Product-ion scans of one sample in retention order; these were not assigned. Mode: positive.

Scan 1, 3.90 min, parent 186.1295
163.1131,1000
186.1288,835
181.1244,375
170.0586,98
127.0942,72
146.1008,58
86.0977,52
99.0623,50
93.0377,45
107.0556,45
162.0923,43
164.1107,39
145.1004,36
162.0068,34

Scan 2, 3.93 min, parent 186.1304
163.1124,1000
186.1302,972
181.1228,566
127.0917,164
145.1068,146
143.9347,90
97.0433,82
164.1039,79
107.0481,74
163.9378,64
97.9714,60
97.9905,51

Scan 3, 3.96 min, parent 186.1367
163.1136,1000
145.1047,360
181.1253,298
164.1178,98
95.0154,95
76.0274,69
107.0511,68
162.0095,68
81.0716,64
111.0476,64
182.1344,63
180.0309,52
93.0386,48
146.0999,43

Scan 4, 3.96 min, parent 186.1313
186.1295,1000
163.1137,930
181.1249,375
164.1145,136
145.1019,81
127.0937,72
181.9484,70
182.1251,68
95.0145,66
128.0913,61
98.9894,60
82.0268,54
121.0660,52
165.1075,41

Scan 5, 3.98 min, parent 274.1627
242.1392,1000
274.1628,453
214.1408,426
243.1430,140
129.0544,123
128.1102,87
129.1134,79
228.1597,75
168.9907,71
130.0563,50
229.1623,47
193.1648,46
196.1276,44
215.1918,41

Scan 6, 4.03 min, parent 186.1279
163.1135,1000
186.1295,938
181.1246,398
145.1034,134
164.1116,113
127.0953,109
121.0705,60
182.1324,48
117.0752,35

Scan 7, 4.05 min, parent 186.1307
186.1287,1000
163.1129,781
181.1237,363
164.1126,135
145.1013,108
75.0268,93
127.0907,65
135.0852,55
181.9577,46
128.0908,43
169.0854,42
177.0129,41
146.1046,37
182.1187,33

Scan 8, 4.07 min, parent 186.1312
186.1306,1000
163.1145,975
181.1255,329
164.1135,167
145.1039,115
127.0920,63
182.1366,62
75.0297,56
161.0981,52
109.1010,44
169.0852,42
89.0392,35
181.9476,31
134.9633,31

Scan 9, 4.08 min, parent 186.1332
163.1134,1000
181.1257,544
145.1040,202
127.0934,102
99.0633,66
164.1130,61
89.0444,51
79.0216,50
146.1090,39
182.1300,37
161.9742,37
93.0399,35

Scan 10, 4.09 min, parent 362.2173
246.1696,1000
214.1421,427
228.1617,338
100.1115,266
362.2155,218
256.1514,184
229.1578,165
247.1762,160
288.1792,156
127.1097,140
257.1698,86
264.0523,86
196.1350,81
154.1259,75

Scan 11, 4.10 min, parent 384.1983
310.1598,1000
228.1610,495
384.1994,278
311.1642,131
251.1344,88
250.1449,86
367.1699,84
159.1180,76
293.1649,73
113.0550,65
304.0273,64
181.0869,62
277.0905,60
273.1488,59

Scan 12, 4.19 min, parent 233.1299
233.1321,1000
91.0534,158
218.1024,86
155.0665,71
191.0813,67
208.9878,61
215.1590,61
217.0976,55
196.9748,47
219.1107,40
215.1107,38

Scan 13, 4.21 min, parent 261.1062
261.1074,1000
131.9985,177
221.0291,173
111.0473,156
238.9402,125
88.0765,117
225.1620,115
207.1304,100
256.9512,90
237.0827,67

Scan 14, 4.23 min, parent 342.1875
310.1633,1000
228.1624,918
342.1860,773
268.1575,407
340.2121,363
172.0509,198
233.0040,195
281.2510,189
163.1117,186
100.1151,174
197.0926,172
311.1860,172
223.1360,163
311.1527,142

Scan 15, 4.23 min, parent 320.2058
246.1662,1000
228.1591,562
247.1700,287
214.1447,246
320.2051,202
229.1628,143
170.1207,103
197.0574,93
205.0953,87
278.1846,85
215.1351,80
154.1232,77
230.1682,72
289.1850,70

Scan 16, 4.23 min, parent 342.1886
228.1593,1000
310.1647,589
229.1609,401
342.1885,317
311.1732,227
312.1724,201
268.1506,174
269.1474,143
257.0739,105
301.9287,99
227.0995,92
192.9014,87
246.1588,82
305.2098,79

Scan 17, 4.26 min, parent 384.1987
310.1621,1000
228.1573,800
109.0678,152
336.1537,150
266.1334,148
343.1780,136
284.1796,130
369.2104,123
139.1097,115
223.1293,115
333.2357,113
230.1548,109
250.1412,105
99.0775,103

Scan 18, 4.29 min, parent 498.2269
457.2017,1000
475.2130,475
458.2114,271
476.2186,191
207.1162,115
459.1985,113
437.2035,102
307.1900,98
495.2929,98
223.1051,96
165.0957,93
415.2535,89
438.1998,89
457.4723,89

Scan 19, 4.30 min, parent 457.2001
457.2067,1000
382.0534,146
214.1477,118
401.2289,118
438.1888,114
203.1352,107
251.0641,102
375.1274,84
455.2635,72
387.2238,56
455.2152,44
373.9368,28

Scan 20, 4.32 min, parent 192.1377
192.1364,1000
119.0581,107
93.0695,87
102.0577,59
174.0919,57
175.1456,52
149.1255,44
173.0231,43
123.0797,30

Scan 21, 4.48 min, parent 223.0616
167.1089,1000
170.0677,821
200.9628,628
178.9953,577
177.0464,449
191.0050,269

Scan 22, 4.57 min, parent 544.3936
313.2462,1000
544.3917,474
214.1453,123
314.2496,109
527.3816,90
315.2538,66
215.1460,66
429.2517,66
312.9611,53
379.2150,52
526.3907,48
335.2366,46
465.2169,43
321.9530,41

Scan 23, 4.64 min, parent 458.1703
228.1554,1000
458.1712,263
414.2195,208
342.1887,191
214.1421,167
215.1448,139
155.1092,104
441.2951,98
229.1615,92
186.1488,87
292.1407,84
252.0971,70
288.0563,69
293.0927,62

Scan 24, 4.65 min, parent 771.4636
398.2500,1000
396.1988,528
228.1579,478
399.2537,259
397.2063,114
229.1611,49
400.2557,33

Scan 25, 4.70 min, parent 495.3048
495.3033,1000
228.1607,798
242.1738,321
268.1537,292
327.2676,261
229.1619,103
254.1423,101
350.2473,91
243.1748,79
349.2446,43
180.0845,41
210.1497,39
328.2698,35
95.0856,28

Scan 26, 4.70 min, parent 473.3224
228.1596,1000
242.1765,333
473.3250,217
327.2654,163
229.1625,89
230.1635,48
210.1457,42
100.1115,37
455.3203,33

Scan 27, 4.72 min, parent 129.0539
101.0594,1000
129.0517,486

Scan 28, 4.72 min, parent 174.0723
99.0425,1000
128.1086,364
150.0116,253

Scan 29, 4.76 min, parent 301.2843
240.2311,1000
301.2814,881
241.2329,126
181.1204,53
209.1930,53
97.9667,50
261.0604,45
169.1515,44
240.1867,42
194.9863,40
241.1087,39
267.2479,39
115.9243,38
277.0908,37

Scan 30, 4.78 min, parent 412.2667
412.2666,1000
242.1766,186
410.2135,170
243.1786,68
313.1663,25
232.1241,24
155.1014,24
205.1438,18
173.0960,17
154.0804,15
189.0888,14
233.1369,14
171.0536,13
229.0426,13

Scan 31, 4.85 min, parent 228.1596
228.1599,1000
140.0725,107
210.1553,104
211.1656,79

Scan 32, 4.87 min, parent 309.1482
309.1452,1000
235.0700,229
307.1551,133
236.0804,125
149.0545,123
214.0644,122
132.0850,118
170.0526,113
287.0019,112
259.1468,104
305.0931,102
162.0661,99
151.1111,97
199.0759,97

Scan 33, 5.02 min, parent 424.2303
242.1732,1000
424.2298,701
243.1802,84

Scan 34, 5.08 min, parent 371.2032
371.2032,1000
124.0792,118
121.1041,109
177.0524,93
185.1103,89
197.0759,87
202.0561,84
155.0809,73
369.0367,69
174.0941,66
130.9916,61
187.1468,61
348.9564,54
369.1848,54

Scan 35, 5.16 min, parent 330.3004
294.2797,1000
295.2773,631
312.2997,505
264.2783,354
313.3020,340
266.2779,252
83.0867,243
257.1590,238
226.1742,233
237.1810,233
223.0955,228
315.2385,219
225.0948,209
277.2799,204

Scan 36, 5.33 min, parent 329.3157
268.2586,1000
329.3122,513
269.2646,162
321.2031,137
182.9215,127
276.8804,99
277.2152,97
312.1155,97
295.2147,95
282.1416,93
270.2684,70
327.1805,68
193.1172,55
206.1315,42

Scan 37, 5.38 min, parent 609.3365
609.3365,1000
228.1595,704
382.1851,274
229.1631,180
358.2575,163
214.1402,88
607.3489,78
236.1290,69
237.1427,60
607.3087,58
591.4042,56
371.2317,51
268.1488,49
215.1478,49

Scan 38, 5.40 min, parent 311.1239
311.1233,1000
124.0828,228
142.9372,146
296.2147,142
209.1122,136
230.1377,133
293.3185,98
265.1367,79
258.0086,63
264.9799,63

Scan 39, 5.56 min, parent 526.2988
526.2986,1000
228.1586,771
358.2577,245
299.1470,209
229.1604,160
380.2390,95
359.2617,77
300.1506,34
381.2463,26
230.1649,25

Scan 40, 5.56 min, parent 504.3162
228.1581,1000
358.2574,199
229.1622,161
342.1932,61
504.3215,40
196.1330,34

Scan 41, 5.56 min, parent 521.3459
228.1572,1000
358.2547,326
504.3175,247
505.3197,130
229.1609,129
342.1931,94

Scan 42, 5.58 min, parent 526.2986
526.2985,1000
228.1586,764
358.2575,519
299.1450,207
380.2414,139
359.2609,110
229.1597,86
214.1445,27
381.2465,25

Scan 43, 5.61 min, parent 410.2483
310.1638,1000
228.1589,671
268.1546,515
410.2531,448
311.1612,321
392.2327,186
229.1627,168
301.1119,128
373.2194,115
378.2103,108
140.0664,105
185.0224,101
297.0474,97
269.1315,92

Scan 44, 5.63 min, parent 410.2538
228.1573,1000
310.1643,954
268.1544,685
311.1689,459
410.2543,403
392.2474,320
313.0137,129
219.1350,105
317.2111,102
367.2266,97
378.2241,97
408.3139,85
282.2799,83
376.2533,83

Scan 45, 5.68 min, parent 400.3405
281.2477,1000
400.3377,977
296.2888,330
282.2513,148
121.0964,114
219.1028,106
243.1836,106
367.2752,93
398.4243,86
113.9666,80
209.1494,80
351.0717,80
147.0010,78
297.2960,78

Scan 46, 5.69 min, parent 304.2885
212.2365,1000
91.0532,331
211.1271,144
135.0837,129
119.0807,122
229.1017,113
179.1381,101
92.0571,99
252.1344,93
251.1299,91
159.0836,89
189.0193,75
235.1771,58

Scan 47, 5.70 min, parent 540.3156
242.1735,1000
540.3160,687
372.2731,327
232.1315,226
228.1565,202
299.1425,138
373.2765,72
243.1748,72
374.2846,51
229.1614,47
394.2694,42
394.2530,41
233.1925,38
93.0738,35

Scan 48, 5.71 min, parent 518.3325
242.1728,1000
228.1577,763
372.2807,165
184.0700,82
243.1772,75
229.1689,70
227.1284,68
196.1281,54
210.1445,49
275.1944,49
97.0632,41
333.2153,39
309.1950,36
360.1906,35

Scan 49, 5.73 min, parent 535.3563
228.1580,1000
358.2560,349
518.3330,248
242.1765,225
356.2090,198
533.3212,102
325.1645,81
154.0923,65
486.3013,65
187.0932,61
214.1396,60
243.1766,59
246.1652,58
359.0815,58

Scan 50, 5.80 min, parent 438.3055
145.1210,1000
303.1800,395
421.2830,390
277.1635,323
438.3072,306
259.1540,198
422.2837,143
89.0596,106
146.1248,93
99.0453,88
304.1796,83
101.0952,61
278.1578,59
203.0884,49

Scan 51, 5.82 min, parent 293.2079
293.2049,1000
257.1092,199
102.0643,196
269.1406,181
235.0501,178
291.1846,165
259.2399,159
183.1803,156
199.1494,134
265.1010,128
175.1123,125
271.0988,112
251.2001,106

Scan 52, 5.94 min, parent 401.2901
401.2871,1000
296.2934,349
399.1790,164
399.3589,139
355.1665,106
297.2888,102
383.2989,89
286.9158,86
105.0720,72
201.1268,67
358.2584,67
361.2692,66
365.0866,66
315.1527,64

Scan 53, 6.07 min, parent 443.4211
324.3247,1000
443.4243,606
325.3300,244
363.3141,119
364.3074,111
195.1220,109
365.3129,39
111.1133,38
387.1465,38
424.2842,38
426.2750,36
257.2545,36
315.1681,36
396.1367,34

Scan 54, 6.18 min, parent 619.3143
619.3124,1000
540.0080,159
331.9585,132
499.3634,126
393.9641,125
229.9189,97
413.9886,74
289.9472,64
477.9872,62
290.9311,59
558.0226,59
500.3751,52
291.9430,50
309.9566,48

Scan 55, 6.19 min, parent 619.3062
619.3098,1000
540.0084,102
331.9544,70
558.0125,66
499.3636,63
351.9625,55
393.9729,55
228.9111,54
267.9410,47
333.9454,47
477.9841,47
248.9146,39
349.9597,36
501.3640,36

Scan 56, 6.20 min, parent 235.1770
235.1792,1000
86.0964,138
121.0999,108
158.0692,73

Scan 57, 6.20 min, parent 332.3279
332.3301,1000
240.2662,199
91.0543,85
220.9652,29
293.2088,26
161.0258,22
190.1328,22
241.2672,22
220.1711,21
313.2761,20
92.0558,18
230.1916,17
330.2644,16
257.1585,13

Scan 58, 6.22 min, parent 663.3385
663.3370,1000
543.3916,58
215.1798,56
175.1352,40
283.1248,40
365.1391,35
228.1678,34
483.3122,31
544.4051,31
583.4470,30
289.2632,29
365.2654,28
265.1067,27
649.4225,27

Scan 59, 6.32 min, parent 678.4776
678.4706,1000
661.4598,171
133.0881,168
161.1149,98
200.1204,84
261.2165,84
292.2368,84
222.1358,82
463.0420,78
393.2343,76
676.3736,74
97.0636,67
101.0596,66
250.1464,66

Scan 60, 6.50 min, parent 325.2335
325.2313,1000
186.2196,317
98.1093,240
243.0633,210
183.1008,194
323.1865,181
189.0598,172
273.1495,155
285.2701,142
188.1468,133
323.2522,110
303.2851,91

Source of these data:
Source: Homo sapiens
Acquired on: maXis
Preparation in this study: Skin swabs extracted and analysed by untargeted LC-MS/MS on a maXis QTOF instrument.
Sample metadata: material: skin swab; clinical group: psoriasis
Title: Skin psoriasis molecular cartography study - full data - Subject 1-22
